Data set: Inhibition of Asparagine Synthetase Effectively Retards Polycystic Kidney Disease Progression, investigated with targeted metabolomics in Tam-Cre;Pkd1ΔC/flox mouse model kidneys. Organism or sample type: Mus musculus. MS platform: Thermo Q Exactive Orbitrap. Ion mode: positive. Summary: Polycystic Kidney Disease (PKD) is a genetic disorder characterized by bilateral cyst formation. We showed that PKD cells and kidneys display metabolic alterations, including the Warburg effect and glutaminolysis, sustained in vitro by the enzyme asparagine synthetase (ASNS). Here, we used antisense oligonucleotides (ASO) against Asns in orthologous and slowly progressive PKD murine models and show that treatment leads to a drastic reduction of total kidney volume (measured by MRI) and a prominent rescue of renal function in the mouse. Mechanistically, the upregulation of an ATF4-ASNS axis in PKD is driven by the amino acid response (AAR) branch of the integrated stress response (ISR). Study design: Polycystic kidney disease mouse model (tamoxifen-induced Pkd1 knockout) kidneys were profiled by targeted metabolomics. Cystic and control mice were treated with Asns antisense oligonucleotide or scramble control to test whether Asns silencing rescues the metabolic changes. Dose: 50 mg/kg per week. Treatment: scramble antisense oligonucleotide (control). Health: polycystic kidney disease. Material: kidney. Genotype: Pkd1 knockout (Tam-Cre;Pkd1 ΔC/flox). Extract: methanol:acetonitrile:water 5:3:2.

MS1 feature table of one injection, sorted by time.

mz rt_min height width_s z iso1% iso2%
458.788 1.83 2.2e5 1 - - -
511.327 1.83 2.1e5 1 - - -
878.651 1.83 1.9e5 2 - - -
171.138 1.83 1.8e5 2 - - -
278.142 1.83 1.7e5 1 - - -
446.196 1.83 1.7e5 1 - - -
480.801 1.83 1.7e5 1 - - -
292.121 1.83 1.7e5 1 - - -
822.685 1.83 1.5e5 2 - - -
183.102 1.83 1.4e5 5 - - -
459.256 1.83 1.3e5 2 - - -
332.243 1.83 1.3e5 1 - - -
939.638 1.83 1.3e5 4 - - -
239.175 1.83 1.2e5 2 - - -
681.361 1.83 1.2e5 2 - - -
157.989 1.83 1.1e5 14 - - -
302.886 1.83 9.6e4 9 - - -
181.122 1.83 6.4e4 14 - - -
272.131 1.83 9.0e5 1 1 14 -
295.121 1.83 4.3e5 1 - - -
170.118 1.83 4.2e5 1 - - -
202.090 1.83 3.5e5 1 - - -
210.110 1.83 3.3e5 1 - - -
878.751 1.83 2.8e5 2 - - -
939.925 1.83 2.2e5 3 - - -
533.341 1.83 1.9e5 1 - - -
878.852 1.83 1.9e5 2 - - -
778.698 1.83 1.9e5 1 - - -
799.138 1.83 1.8e5 2 - - -
798.957 1.83 1.7e5 2 - - -
798.774 1.83 1.6e5 1 - - -
799.047 1.83 1.5e5 3 - - -
413.214 1.83 1.5e5 1 - - -
149.023 1.83 1.5e5 2 - - -
535.818 1.83 1.4e5 1 - - -
878.451 1.83 1.3e5 3 2 117 -
362.199 1.83 1.3e5 1 - - -
290.142 1.83 1.2e5 1 - - -
207.670 1.83 1.2e5 1 - - -
681.235 1.83 1.2e5 2 - - -
99.012 1.83 1.1e5 6 - - -
778.411 1.83 1.1e5 4 - - -
939.495 1.83 1.1e5 4 - - -
186.149 1.83 1.0e5 1 - - -
905.195 1.83 1.0e5 3 - - -
373.222 1.83 9.4e4 1 - - -
778.268 1.83 8.8e4 3 - - -
191.079 1.83 7.1e4 2 - - -
760.255 1.83 7.0e4 1 - - -
165.091 1.83 6.8e4 6 - - -
344.243 1.83 5.9e4 2 - - -
760.398 1.83 5.9e4 3 - - -
90.007 1.83 5.7e4 7 - - -
171.099 1.84 6.1e5 2 - - -
234.116 1.84 5.4e5 1 - - -
174.022 1.84 5.3e5 2 - - -
180.065 1.84 5.3e5 1 - - -
213.142 1.84 4.5e5 2 - - -
385.220 1.84 4.3e5 2 - - -
225.110 1.84 3.5e5 1 - - -
449.108 1.84 3.4e5 2 - - -
363.238 1.84 3.2e5 2 1 16 -
224.074 1.84 2.7e5 1 - - -
248.131 1.84 2.1e5 1 - - -
167.107 1.84 2.0e5 2 - - -
778.554 1.84 1.8e5 2 - - -
798.865 1.84 1.7e5 2 - - -
371.131 1.84 1.6e5 1 - - -
185.117 1.84 1.2e5 2 - - -
621.393 1.84 1.2e5 1 - - -
149.117 1.84 1.1e5 2 - - -
331.139 1.84 1.1e5 1 - - -
169.086 1.84 1.0e5 4 - - -
478.975 1.84 9.9e4 1 - - -
731.054 1.84 9.7e4 3 3 97 -
105.034 1.84 9.7e4 1 - - -
761.843 1.84 9.5e4 2 - - -
879.052 1.84 9.0e4 3 - - -
681.612 1.84 8.7e4 2 - - -
218.211 1.84 6.2e5 1 - - -
113.096 1.84 3.8e5 2 - - -
274.201 1.84 2.9e5 1 - - -
176.038 1.84 2.6e5 1 - - -
822.435 1.84 2.0e5 3 - - -
374.254 1.84 1.9e5 1 - - -
939.782 1.84 1.6e5 3 - - -
940.067 1.84 1.5e5 3 - - -
123.117 1.84 1.5e5 3 - - -
810.599 1.84 1.3e5 3 - - -
224.041 1.84 1.2e5 1 - - -
778.840 1.84 1.2e5 2 - - -
259.151 1.84 1.2e5 1 - - -
334.205 1.84 1.2e5 1 - - -
523.001 1.84 1.1e5 1 - - -
891.356 1.84 1.1e5 2 - - -
461.948 1.84 1.0e5 1 - - -
822.184 1.84 9.6e4 3 - - -
508.326 1.84 8.8e4 1 - - -
491.299 1.84 8.7e4 1 - - -
731.277 1.84 8.6e4 3 - - -
185.081 1.84 7.8e4 6 - - -
520.984 1.84 7.6e4 1 - - -
940.354 1.84 7.5e4 4 - - -
153.091 1.84 7.2e4 11 - - -
211.169 1.84 7.0e4 2 - - -
905.340 1.84 6.4e4 2 - - -
261.036 1.84 6.1e4 1 - - -
731.500 1.84 6.0e4 2 - - -
810.418 1.84 5.1e4 2 - - -
296.129 1.84 4.2e5 1 2 25 -
99.014 1.84 3.3e5 20 - - -
376.215 1.84 3.3e5 1 - - -
448.211 1.84 2.5e5 1 - - -
365.193 1.84 1.8e5 1 - - -
215.097 1.84 1.7e5 1 - - -
273.076 1.84 1.4e5 1 - - -
286.201 1.84 1.4e5 1 - - -
90.008 1.84 1.3e5 8 - - -
731.165 1.84 1.3e5 4 - - -
330.227 1.84 1.1e5 2 - - -
290.160 1.84 8.3e4 2 - - -
260.149 1.84 6.5e4 3 - - -
155.070 1.84 5.9e4 39 - - -
172.097 1.85 8.8e5 2 1 11 -
194.081 1.85 6.1e5 1 - - -
245.138 1.85 3.3e5 1 - - -
285.131 1.85 2.5e5 1 - - -
362.254 1.85 2.4e5 2 - - -
208.678 1.85 1.9e5 1 - - -
822.560 1.85 1.8e5 3 - - -
345.227 1.85 1.7e5 1 - - -
169.122 1.85 1.6e5 4 - - -
226.144 1.85 1.6e5 2 - - -
227.128 1.85 1.5e5 2 - - -
238.105 1.85 1.3e5 1 - - -
891.457 1.85 1.3e5 3 - - -
112.518 1.85 1.1e5 4 - - -
244.096 1.85 1.1e5 1 - - -
295.115 1.85 7.1e4 2 - - -
198.112 1.85 6.7e4 1 - - -
217.957 1.85 6.3e4 5 - - -
216.123 1.85 5.8e5 1 - - -
367.226 1.85 2.0e5 1 - - -
257.168 1.85 1.9e5 2 - - -
940.211 1.85 1.7e5 3 - - -
304.158 1.85 1.7e5 1 - - -
287.233 1.85 1.5e5 1 - - -
822.310 1.85 1.1e5 4 2 110 -
270.042 1.85 1.0e5 1 - - -
891.658 1.85 1.0e5 3 - - -
891.558 1.85 1.0e5 2 - - -
255.120 1.85 9.6e4 2 - - -
905.482 1.85 8.8e4 4 - - -
232.191 1.85 8.5e4 1 - - -
187.096 1.85 8.1e4 6 - - -
247.111 1.85 7.7e4 1 - - -
237.149 1.85 7.0e4 1 - - -
157.086 1.85 6.6e4 12 - - -
233.092 1.86 1.6e5 1 - - -
90.008 1.86 1.5e5 2 - - -
209.078 1.86 7.7e4 2 - - -
287.129 1.86 6.0e4 2 - - -
331.205 1.86 1.2e6 1 1 17 -
321.131 1.86 8.6e5 1 1 15 -
299.149 1.86 7.9e5 2 1 15 -
332.243 1.86 7.2e5 1 1 16 -
165.076 1.86 4.0e5 2 - - -
315.144 1.86 3.3e5 1 - - -
135.081 1.86 2.4e5 2 - - -
166.106 1.86 2.1e5 1 - - -
184.133 1.86 1.7e5 2 - - -
337.126 1.86 1.3e5 1 - - -
810.689 1.86 9.8e4 2 - - -
297.133 1.86 9.1e4 2 - - -
202.144 1.86 8.2e4 1 - - -
197.551 1.86 7.5e4 1 - - -
129.055 1.86 7.0e4 2 - - -
140.068 1.86 5.1e4 2 - - -
287.633 1.87 5.1e5 2 2 25 -
97.515 1.87 3.2e5 22 - - -
88.509 1.87 1.9e5 11 - - -
288.633 1.87 1.8e5 3 - - -
77.999 1.87 1.5e5 7 - - -
289.631 1.87 8.1e4 3 - - -
171.102 1.87 7.1e4 9 - - -
155.993 1.87 6.1e4 4 - - -
248.168 1.87 1.1e6 1 1 13 -
315.137 1.87 4.3e5 1 2 45 -
99.014 1.87 3.4e5 6 - - -
290.142 1.87 3.2e5 1 - - -
231.141 1.87 2.7e5 1 - - -
486.227 1.87 2.5e5 1 - - -
441.246 1.87 2.0e5 3 - - -
221.686 1.87 1.8e5 1 - - -
209.154 1.87 1.5e5 2 - - -
290.178 1.87 1.1e5 1 - - -
300.217 1.87 8.6e4 1 - - -
211.144 1.87 5.8e4 2 - - -
183.988 1.87 5.8e4 2 - - -
244.154 1.87 5.3e4 1 - - -
230.139 1.88 3.8e5 2 - - -
200.143 1.88 2.2e5 1 - - -
202.053 1.88 1.7e5 1 - - -
252.121 1.88 1.4e5 1 - - -
242.139 1.88 8.5e4 2 - - -
180.990 1.88 8.3e4 13 - - -
181.086 1.88 7.1e4 3 - - -
129.091 1.88 6.6e4 5 - - -
78.999 1.88 6.2e4 3 - - -
425.215 1.88 7.3e5 22 1 24 -
200.128 1.88 5.8e5 1 - - -
111.519 1.88 5.2e5 15 - - -
76.039 1.88 3.2e5 2 - - -
542.322 1.88 2.7e5 3 1 33 -
240.121 1.88 2.2e5 1 - - -
359.170 1.88 9.5e4 1 - - -
295.212 1.88 9.5e4 1 - - -
287.146 1.88 7.8e4 1 - - -
217.180 1.88 6.1e4 2 - - -
383.204 1.88 6.0e4 4 - - -
209.117 1.88 5.3e4 7 - - -
273.167 1.89 7.4e5 2 - - -
251.185 1.89 4.4e5 2 - - -
414.337 1.89 2.0e5 1 - - -
546.355 1.89 1.9e5 3 1 40 -
317.193 1.89 9.2e4 1 - - -
391.284 1.89 7.6e4 1 - - -
360.274 1.89 5.8e4 1 - - -
188.201 1.89 8.6e5 1 - - -
127.112 1.89 4.9e5 2 - - -
373.274 1.89 2.3e5 1 - - -
286.058 1.89 1.1e5 1 - - -
271.151 1.89 9.3e4 2 - - -
206.084 1.89 6.5e4 1 - - -
310.162 1.89 5.8e4 3 - - -
113.964 1.89 1.3e6 18 1 4 38
137.133 1.89 1.1e6 2 1 12 -
358.259 1.89 4.6e5 1 1 20 -
488.243 1.89 2.8e5 1 - - -
243.088 1.89 2.6e5 1 - - -
284.058 1.89 2.5e5 1 - - -
222.693 1.89 2.3e5 1 - - -
81.070 1.89 1.8e5 2 - - -
289.157 1.89 1.7e5 4 - - -
504.343 1.89 1.3e5 4 1 32 -
258.116 1.89 1.1e5 1 - - -
178.991 1.89 7.6e4 16 - - -
95.086 1.89 7.5e4 5 - - -
229.144 1.89 7.4e4 2 - - -
213.112 1.89 7.2e4 7 - - -
201.112 1.89 6.7e4 5 - - -
241.143 1.89 5.8e4 5 - - -
108.023 1.89 5.7e4 3 - - -
135.117 1.89 5.4e4 4 - - -
293.136 1.89 5.1e4 5 - - -
206.081 1.90 5.1e5 1 - - -
202.217 1.90 4.9e5 1 - - -
198.149 1.90 4.7e5 1 - - -
316.145 1.90 4.6e5 1 2 30 -
314.233 1.90 3.3e5 2 1 15 -
118.528 1.90 2.9e5 17 - - -
186.112 1.90 2.7e5 1 - - -
131.049 1.90 2.3e5 1 - - -
195.993 1.90 1.9e5 17 - - -
90.008 1.90 1.5e5 1 - - -
238.142 1.90 1.4e5 3 - - -
282.910 1.90 1.3e5 4 - - -
302.233 1.90 1.2e5 1 - - -
237.149 1.90 9.1e4 5 - - -
636.387 1.90 9.1e4 5 - - -
221.154 1.90 8.3e4 6 - - -
187.126 1.90 7.4e4 6 - - -
213.148 1.90 7.2e4 8 - - -
538.387 1.90 5.6e4 6 - - -
480.278 1.90 5.3e4 2 - - -
224.988 1.90 5.2e4 4 - - -
218.121 1.90 1.1e6 1 1 13 5
182.985 1.90 1.0e6 76 1 6 -
100.510 1.90 8.3e5 73 - - -
262.238 1.90 5.1e5 1 - - -
114.074 1.90 4.9e5 8 - - -
216.159 1.90 3.1e5 1 - - -
91.505 1.90 2.8e5 13 - - -
158.986 1.90 2.6e5 10 - - -
97.065 1.90 2.2e5 2 - - -
89.008 1.90 2.0e5 12 - - -
158.190 1.90 1.4e5 1 - - -
257.157 1.90 1.3e5 1 - - -
339.141 1.90 1.3e5 2 - - -
379.295 1.90 1.3e5 1 - - -
223.169 1.90 1.1e5 3 - - -
155.993 1.90 8.8e4 2 - - -
291.196 1.90 8.8e4 1 - - -
125.096 1.90 7.9e4 7 - - -
111.969 1.90 7.9e4 17 - - -
516.299 1.90 7.6e4 3 - - -
316.158 1.90 6.9e4 2 - - -
284.911 1.90 6.7e4 6 - - -
441.189 1.90 6.3e4 8 - - -
334.186 1.90 5.2e4 2 - - -
98.014 1.91 4.0e5 11 - - -
303.058 1.91 2.5e5 10 - - -
131.974 1.91 2.4e5 68 - - -
260.222 1.91 2.2e5 1 - - -
119.014 1.91 2.1e5 13 - - -
327.217 1.91 1.5e5 2 - - -
261.127 1.91 1.4e5 2 - - -
650.403 1.91 8.7e4 4 - - -
141.091 1.91 8.0e4 2 - - -
527.297 1.91 8.0e4 3 - - -
116.524 1.91 7.8e4 8 - - -
267.157 1.91 7.3e4 4 - - -
329.159 1.91 4.3e5 86 - - -
244.227 1.91 2.4e5 1 - - -
229.141 1.91 2.2e5 4 - - -
112.518 1.91 2.2e5 8 - - -
117.960 1.91 2.0e5 11 - - -
238.090 1.91 1.8e5 1 - - -
216.123 1.91 1.1e5 1 - - -
167.999 1.91 1.1e5 13 - - -
199.169 1.91 1.0e5 3 - - -
112.967 1.91 9.9e4 10 - - -
128.107 1.91 8.2e4 4 - - -
272.149 1.91 7.2e4 1 - - -
309.206 1.91 5.9e4 2 - - -
156.991 1.92 5.6e5 11 - - -
109.522 1.92 5.5e5 12 - - -
345.227 1.92 2.5e5 3 - - -
90.008 1.92 1.8e5 2 - - -
400.252 1.92 1.0e5 2 - - -
227.164 1.92 8.7e4 4 - - -
217.425 1.92 7.3e4 8 - - -
568.217 1.92 7.1e4 1 - - -
495.814 1.92 7.0e4 6 - - -
328.248 1.92 6.2e4 1 - - -
360.275 1.92 8.5e5 1 - - -
194.154 1.92 1.4e5 2 - - -
279.120 1.92 1.0e5 2 - - -
220.064 1.92 8.5e4 2 - - -
149.045 1.92 8.5e4 1 - - -
404.210 1.92 7.6e4 1 - - -
228.933 1.92 7.2e4 8 - - -
239.164 1.92 6.8e4 7 - - -
335.153 1.93 3.0e5 2 2 42 -
526.258 1.93 2.5e5 1 - - -
188.128 1.93 2.2e5 2 - - -
357.279 1.93 1.5e5 1 - - -
140.996 1.93 1.1e5 10 - - -
152.995 1.93 1.1e5 14 - - -
340.248 1.93 1.1e5 2 - - -
395.257 1.93 1.0e5 1 - - -
167.055 1.93 8.7e4 1 - - -
91.009 1.93 7.0e4 4 - - -
237.185 1.93 6.5e4 3 - - -
174.957 1.93 5.9e4 7 - - -
155.993 1.93 5.7e4 1 - - -
359.327 1.93 8.4e5 1 1 20 -
384.274 1.93 8.1e5 1 1 23 -
276.199 1.93 6.7e5 1 - - -
331.209 1.93 3.9e5 2 1 17 -
309.227 1.93 3.8e5 1 1 16 -
315.264 1.93 2.4e5 1 - - -
112.528 1.93 1.7e5 69 - - -
110.519 1.93 1.4e5 12 - - -
113.528 1.93 8.4e4 3 - - -
153.993 1.93 7.7e4 11 - - -
105.520 1.93 6.8e4 8 - - -
130.086 1.93 6.8e4 6 - - -
225.149 1.93 6.4e4 6 - - -
132.066 1.93 5.8e4 7 - - -
90.507 1.93 8.7e5 9 - - -
300.199 1.93 6.5e5 1 1 20 9
260.132 1.93 1.8e5 1 - - -
89.060 1.93 1.4e5 2 - - -
331.248 1.93 8.7e4 2 - - -
151.056 1.93 8.2e4 1 - - -
313.237 1.93 7.6e4 2 - - -
342.189 1.93 7.6e4 8 - - -
371.241 1.93 7.3e4 2 - - -
226.217 1.93 6.4e4 4 - - -
154.990 1.94 1.5e6 17 - - -
184.986 1.94 9.6e5 11 - - -
111.522 1.94 9.1e5 12 - - -
110.522 1.94 7.4e5 16 - - -
145.122 1.94 7.3e5 2 - - -
212.165 1.94 6.7e5 1 - - -
230.175 1.94 5.8e5 1 - - -
113.017 1.94 5.4e5 11 - - -
139.988 1.94 4.9e5 11 - - -
186.981 1.94 3.9e5 11 - - -
107.070 1.94 3.9e5 2 - - -
260.177 1.94 1.7e5 2 - - -
285.066 1.94 1.6e5 2 - - -
244.154 1.94 1.6e5 2 - - -
252.157 1.94 1.2e5 1 - - -
389.217 1.94 1.1e5 1 - - -
257.136 1.94 9.3e4 1 - - -
215.128 1.94 9.3e4 1 - - -
181.988 1.94 8.8e4 10 - - -
188.979 1.94 8.3e4 5 - - -
